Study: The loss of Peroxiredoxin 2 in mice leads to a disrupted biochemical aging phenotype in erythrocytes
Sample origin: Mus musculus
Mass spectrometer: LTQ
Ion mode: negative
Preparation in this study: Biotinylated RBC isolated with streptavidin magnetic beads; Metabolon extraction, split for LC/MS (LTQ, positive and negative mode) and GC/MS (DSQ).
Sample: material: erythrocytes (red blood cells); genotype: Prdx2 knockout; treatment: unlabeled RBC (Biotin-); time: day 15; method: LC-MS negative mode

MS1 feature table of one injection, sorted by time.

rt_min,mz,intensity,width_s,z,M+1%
2.85,400.7,1.6e3,7,-,-
2.85,625.8,1.3e3,5,-,-
2.86,212.3,4.7e3,4,-,-
2.86,524.4,1.4e3,2,-,-
2.87,366.7,1.8e3,1,-,-
2.87,222.2,1.8e3,2,-,-
2.88,223.1,7.3e3,2,1,26
2.88,502.4,1.3e3,2,-,-
2.88,282.4,5.8e3,14,-,-
2.88,373.0,2.7e3,4,-,-
2.88,315.8,1.3e3,2,-,-
2.88,865.0,1.3e3,6,-,-
2.89,494.8,5.2e3,3,1,50
2.89,296.2,3.8e3,2,-,-
2.89,285.3,3.0e3,4,-,-
2.89,657.9,2.6e3,1,1,65
2.89,294.2,2.5e3,3,-,-
2.89,327.2,2.2e3,3,-,-
2.89,246.6,2.2e3,5,-,-
2.89,818.8,1.9e3,4,-,-
2.89,280.3,1.3e3,8,-,-
2.89,291.3,1.3e3,1,-,-
2.90,234.0,1.3e4,3,1,18
2.90,419.1,1.2e4,3,1,29
2.90,421.1,1.2e4,3,1,25
2.90,243.2,1.1e4,3,-,-
2.90,282.1,1.0e4,4,-,-
2.90,236.1,8.0e3,2,-,-
2.90,284.1,7.3e3,3,-,-
2.90,819.1,3.8e3,3,-,-
2.90,328.5,3.4e3,3,-,-
2.90,434.9,2.4e3,4,-,-
2.90,330.3,2.3e3,6,-,-
2.90,465.2,1.7e3,3,-,-
2.90,381.5,1.5e3,3,-,-
2.90,442.5,1.5e3,5,-,-
2.90,266.2,1.4e3,4,-,-
2.91,498.9,2.6e3,2,-,-
2.91,238.1,2.5e3,2,-,-
2.91,821.0,2.4e3,3,-,-
2.91,265.3,1.9e3,2,-,-
2.91,331.1,1.6e3,7,-,-
2.91,437.1,1.4e3,3,-,-
2.91,338.4,1.3e3,9,-,-
2.91,642.0,3.9e3,3,1,26
2.91,639.9,2.5e3,4,-,-
2.91,415.2,1.5e3,4,-,-
2.91,293.9,1.3e3,2,-,-
2.92,178.2,1.1e4,2,-,-
2.92,414.3,2.1e3,2,-,-
2.92,270.3,1.9e3,5,-,-
2.92,640.9,1.7e3,4,-,-
2.93,502.7,1.7e3,3,-,-
2.94,559.4,1.0e4,2,1,22
2.94,297.3,6.9e3,3,1,28
2.94,365.7,4.1e3,5,-,-
2.94,274.3,1.4e3,7,-,-
2.96,268.4,1.4e3,10,-,-
2.96,240.2,1.3e3,8,-,-
2.97,189.1,4.1e3,3,-,-
2.97,372.3,2.0e3,4,-,-
2.97,472.0,1.3e3,3,-,-
2.98,333.6,1.9e3,7,-,-
2.99,334.6,2.2e3,9,-,-
2.99,156.2,1.7e3,15,-,-
3.00,445.8,1.4e3,3,-,-
3.00,267.2,2.0e3,7,-,-
3.00,329.6,1.6e3,5,-,-
3.00,433.8,1.4e3,7,-,-
3.01,428.3,1.3e3,4,-,-
3.02,268.1,3.4e3,2,-,-
3.04,603.4,6.9e3,3,1,26
3.04,556.0,2.2e3,2,-,-
3.04,327.1,1.7e3,6,-,-
3.05,328.8,2.7e3,10,-,-
3.06,418.3,1.6e3,4,-,-
3.07,311.3,6.0e3,3,-,-
3.07,316.9,4.1e3,1,-,-
3.07,330.5,2.4e3,11,-,-
3.07,498.5,1.4e3,2,-,-
3.07,272.6,1.3e3,5,-,-
3.07,443.9,1.3e3,7,-,-
3.07,350.6,2.0e3,2,1,32
3.07,286.5,1.9e3,7,-,-
3.07,333.4,1.8e3,5,-,-
3.07,321.6,1.5e3,4,-,-
3.08,228.1,8.3e3,3,-,-
3.08,479.9,1.4e3,5,-,-
3.09,385.1,3.9e3,2,1,30
3.09,287.2,1.6e3,3,-,-
3.09,431.2,1.4e3,7,-,-
3.10,228.9,8.5e3,11,-,-
3.10,250.7,4.0e3,11,-,-
3.10,356.7,1.9e3,11,-,-
3.10,300.5,1.9e3,8,-,-
3.10,440.7,1.8e3,2,-,-
3.10,273.0,1.7e3,5,-,-
3.11,299.3,1.7e3,4,-,-
3.12,329.0,3.5e3,10,-,-
3.12,409.7,1.7e3,2,-,-
